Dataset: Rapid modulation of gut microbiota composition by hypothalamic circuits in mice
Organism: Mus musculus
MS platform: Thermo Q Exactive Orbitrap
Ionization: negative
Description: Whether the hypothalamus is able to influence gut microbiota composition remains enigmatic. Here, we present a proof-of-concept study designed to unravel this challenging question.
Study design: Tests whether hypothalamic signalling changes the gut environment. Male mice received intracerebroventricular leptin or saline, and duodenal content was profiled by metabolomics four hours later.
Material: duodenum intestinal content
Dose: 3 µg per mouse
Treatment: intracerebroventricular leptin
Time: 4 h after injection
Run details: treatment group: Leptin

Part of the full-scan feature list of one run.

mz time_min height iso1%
195.907 19.33 2.5e4 -
343.894 19.38 4.8e4 -
188.896 19.38 4.7e4 -
316.948 19.38 4.5e4 -
113.056 19.38 4.4e4 -
197.067 19.38 3.7e4 -
146.029 19.38 3.4e4 -
91.028 19.44 2.8e5 -
174.003 19.44 2.7e5 -
157.972 19.44 3.2e4 -
333.938 19.49 3.8e4 -
159.966 19.49 3.7e4 -
324.924 19.49 2.7e4 -
91.991 19.54 6.9e4 -
88.005 19.54 5.1e4 -
145.088 19.54 4.1e4 -
143.072 19.54 3.7e4 -
163.930 19.54 2.8e4 -
149.048 19.60 5.2e4 -
453.286 19.60 3.3e4 -
224.042 19.60 2.7e4 -
90.981 19.65 4.4e5 -
122.896 19.65 1.1e5 -
137.037 19.65 3.1e4 -
140.037 19.65 3.1e4 -
175.970 19.65 3.0e4 -
411.881 19.65 2.8e4 -
315.833 19.65 2.8e4 -
191.863 19.65 2.5e4 -
182.923 19.65 2.4e4 -
159.880 19.70 3.9e5 -
68.996 19.70 3.5e5 -
124.985 19.70 5.8e4 -
113.026 19.70 4.5e4 -
265.877 19.70 3.8e4 -
161.877 19.76 2.7e5 -
186.898 19.76 1.7e5 -
124.892 19.76 5.2e4 -
104.036 19.76 4.9e4 -
154.997 19.76 4.9e4 -
780.274 19.76 3.0e4 -
144.068 19.76 2.9e4 -
194.083 19.76 2.6e4 -
216.877 19.81 7.1e5 -
241.899 19.81 5.1e5 -
185.867 19.81 3.4e5 -
245.895 19.81 8.6e4 -
255.822 19.81 3.9e4 -
142.976 19.81 3.3e4 -
153.901 19.81 2.6e4 -
243.899 19.86 2.2e5 -
212.885 19.86 1.6e5 -
257.819 19.86 7.4e4 -
204.925 19.86 5.9e4 -
128.879 19.86 4.6e4 -
272.912 19.86 2.5e4 -
191.856 19.92 4.9e5 -
143.866 19.92 9.7e4 -
117.057 19.92 8.1e4 -
316.922 19.92 4.7e4 -
209.950 19.92 4.4e4 -
289.902 19.92 3.9e4 -
124.041 19.92 3.4e4 -
164.949 19.92 3.2e4 -
157.052 19.92 2.8e4 -
180.068 19.92 2.8e4 -
75.009 19.97 4.4e5 -
121.031 19.97 1.5e5 -
101.025 19.97 1.1e5 -
215.881 19.97 7.5e4 -
196.948 19.97 3.4e4 -
231.944 20.02 1.2e5 -
92.929 20.02 6.7e4 -
82.947 20.02 5.8e4 -
114.991 20.02 5.6e4 -
74.025 20.02 3.5e4 -
196.921 20.02 2.7e4 -
68.996 20.08 4.2e5 -
168.888 20.08 9.5e4 -
229.006 20.08 7.0e4 -
226.910 20.08 5.1e4 -
239.904 20.08 4.6e4 -
210.868 20.08 4.0e4 -
126.021 20.08 4.0e4 -
292.896 20.08 3.5e4 -
176.844 20.08 3.0e4 -
91.027 20.13 3.7e5 -
141.869 20.13 1.6e5 -
170.945 20.13 5.3e4 -
178.921 20.13 4.5e4 -
114.021 20.13 3.6e4 -
208.974 20.13 3.4e4 -
144.031 20.13 2.7e4 -
666.164 20.13 2.3e4 -
158.083 20.18 4.0e4 -
213.884 20.24 8.3e4 -
146.962 20.24 7.1e4 -
260.916 20.24 4.8e4 -
155.875 20.24 3.6e4 -
327.233 20.24 3.6e4 -
394.892 20.24 3.1e4 -
189.932 20.29 1.2e5 -
240.902 20.29 5.8e4 -
113.056 20.29 4.4e4 -
206.922 20.29 4.1e4 -
143.072 20.34 3.4e4 -
145.943 20.34 3.2e4 -
186.865 20.40 4.5e4 -
178.950 20.45 6.9e4 -
142.052 20.45 3.2e4 -
216.967 20.45 2.7e4 -
91.027 20.51 4.1e5 -
218.983 20.51 1.4e5 -
122.026 20.51 1.4e5 -
321.904 20.51 7.5e4 -
210.932 20.51 6.6e4 -
91.024 20.51 5.9e4 -
129.040 20.51 3.5e4 -
193.036 20.51 3.4e4 -
197.067 20.51 3.1e4 -
125.037 20.51 2.9e4 -
61.990 20.51 2.8e4 -
242.944 20.56 4.8e5 -
191.947 20.56 4.8e5 -
304.914 20.56 2.1e5 -
310.931 20.56 1.8e5 -
320.886 20.56 1.0e5 -
372.902 20.56 9.8e4 -
188.973 20.56 7.7e4 -
388.874 20.56 4.3e4 -
236.005 20.56 3.9e4 -
187.099 20.56 3.8e4 -
181.918 20.62 1.3e5 -
198.908 20.62 5.9e4 -
276.924 20.62 5.4e4 -
337.877 20.62 4.4e4 -
354.957 20.62 4.4e4 -
378.918 20.62 4.3e4 -
319.889 20.62 3.1e4 -
225.927 20.67 2.0e5 -
164.928 20.67 2.0e5 -
259.933 20.67 1.9e5 -
208.936 20.67 1.9e5 -
389.892 20.67 4.1e4 -
286.951 20.67 4.0e4 -
300.901 20.67 3.6e4 -
348.941 20.67 3.4e4 -
262.989 20.67 2.3e4 -
90.981 20.72 3.8e5 -
146.962 20.72 1.5e5 -
286.969 20.72 8.6e4 -
166.925 20.72 7.1e4 -
232.915 20.72 7.0e4 -
327.921 20.72 6.7e4 -
235.973 20.72 5.2e4 -
69.009 20.72 4.8e4 -
115.016 20.78 5.1e4 -
182.998 20.83 9.0e4 -
68.996 20.88 3.9e5 -
313.931 20.88 4.6e4 -
146.029 20.88 3.9e4 -
183.915 20.88 3.8e4 -
378.845 20.88 3.1e4 -
219.015 20.94 4.3e4 -
144.068 20.94 3.2e4 -
228.999 21.04 1.3e5 -
154.997 21.04 3.2e4 -
137.037 21.04 3.0e4 -
91.027 21.10 3.7e5 -
90.995 21.10 1.1e5 -
453.286 21.10 3.3e4 -
183.849 21.10 2.8e4 -
103.041 21.15 1.5e5 -
238.932 21.15 4.2e4 -
254.015 21.20 2.1e4 -
68.996 21.26 3.8e5 -
208.974 21.26 4.0e4 -
187.110 21.26 3.2e4 -
124.042 21.26 3.0e4 -
191.863 21.31 2.6e4 -
135.033 21.36 3.5e5 -
129.057 21.36 2.2e5 -
94.012 21.36 7.0e4 -
142.997 21.36 5.2e4 -
129.040 21.36 3.4e4 -
158.848 21.42 1.6e5 -
116.908 21.42 4.8e4 -
218.877 21.42 3.8e4 -
127.941 21.47 4.0e4 -
115.005 21.47 3.7e4 -
98.026 21.53 8.8e4 -
159.987 21.58 6.2e4 -
265.877 21.58 4.0e4 -
196.948 21.58 3.0e4 -
134.001 21.58 2.6e4 -
333.938 21.58 2.4e4 -
411.881 21.58 2.3e4 -
68.996 21.63 3.9e5 -
102.950 21.69 6.0e4 -
213.917 21.69 4.6e4 -
